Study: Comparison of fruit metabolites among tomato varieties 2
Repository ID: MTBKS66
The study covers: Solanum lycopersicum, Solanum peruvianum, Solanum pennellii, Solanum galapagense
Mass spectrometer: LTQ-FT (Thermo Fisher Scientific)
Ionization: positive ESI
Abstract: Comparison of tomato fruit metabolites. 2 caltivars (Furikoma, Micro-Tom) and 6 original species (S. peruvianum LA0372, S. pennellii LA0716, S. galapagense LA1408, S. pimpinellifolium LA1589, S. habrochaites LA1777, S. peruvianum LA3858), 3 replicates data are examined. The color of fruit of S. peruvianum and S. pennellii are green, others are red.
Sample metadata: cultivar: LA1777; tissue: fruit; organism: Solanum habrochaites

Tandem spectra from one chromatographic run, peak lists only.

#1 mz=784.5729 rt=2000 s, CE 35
m/z (Th) = 766.2241,643.3163,599.6157,586.1903,533.4963,522.3101,508.5815,504.1936,502.7330,419.4258
intensity = 61,55,46,72,36,38,37,100,76,39

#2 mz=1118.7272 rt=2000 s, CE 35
m/z (Th) = 1100.3906,1054.3040,1000.4691,985.4983,978.3965,957.2704,896.4823,664.5433,600.4461,570.1595
intensity = 100,15,20,11,86,30,28,22,9,37

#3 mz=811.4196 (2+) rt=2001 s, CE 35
m/z (Th) = 1165.5044,1164.4515,1066.4751,793.6745,788.5383,736.9000,722.8045,681.0521,680.2425,666.2156
intensity = 13,7,6,8,18,100,12,12,35,9

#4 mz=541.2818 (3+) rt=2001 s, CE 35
m/z (Th) = 736.5603,680.0831,582.7993,525.6948,509.7269,497.9242,491.3823,481.8769
intensity = 100,5,2,5,7,5,12,2

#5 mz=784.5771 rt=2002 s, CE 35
m/z (Th) = 766.4039,751.9570,643.3951,639.1060,599.5183,526.4755,521.2932,504.4838,503.2891,502.5461
intensity = 37,26,43,26,49,36,36,100,26,46

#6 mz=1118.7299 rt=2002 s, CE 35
m/z (Th) = 1100.6519,1077.0510,1066.3425,940.7395,838.1724,632.1906,576.3253,572.2789,459.3560,429.8365
intensity = 100,24,65,18,23,43,24,37,37,38

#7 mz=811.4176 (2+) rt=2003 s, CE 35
m/z (Th) = 1165.4933,1164.4312,1066.4563,793.7067,788.3727,737.1419,736.5190,723.0283,680.3403,666.2417
intensity = 20,9,7,8,20,100,38,15,69,13

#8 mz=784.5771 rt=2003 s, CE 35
m/z (Th) = 767.5422,650.4523,643.5089,607.2300,554.3338,539.9005,522.3339,504.4009,503.2251,502.3256
intensity = 26,29,100,24,17,18,56,31,55,13

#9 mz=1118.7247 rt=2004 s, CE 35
m/z (Th) = 1100.6158,1086.6862,1064.8406,810.4174,702.4780,630.2089
intensity = 28,24,23,11,100,29

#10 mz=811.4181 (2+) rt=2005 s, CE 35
m/z (Th) = 1165.5447,1164.6553,1066.4805,788.4531,737.5737,736.7817,723.0168,680.9587,680.2610,666.1851
intensity = 18,9,7,25,37,100,14,17,54,13

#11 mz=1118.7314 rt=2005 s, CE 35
m/z (Th) = 1086.3894,1032.4012,1030.0330,956.2054,855.7129,828.3815,822.3722,788.4585,744.3949,372.2671
intensity = 9,100,19,17,22,30,26,23,11,25

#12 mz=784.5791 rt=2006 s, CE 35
m/z (Th) = 643.6027,522.5449,521.4241,504.5532,503.7706,502.3259,411.2920,405.2295,383.3987,374.3236
intensity = 100,44,60,84,55,41,54,81,49,55
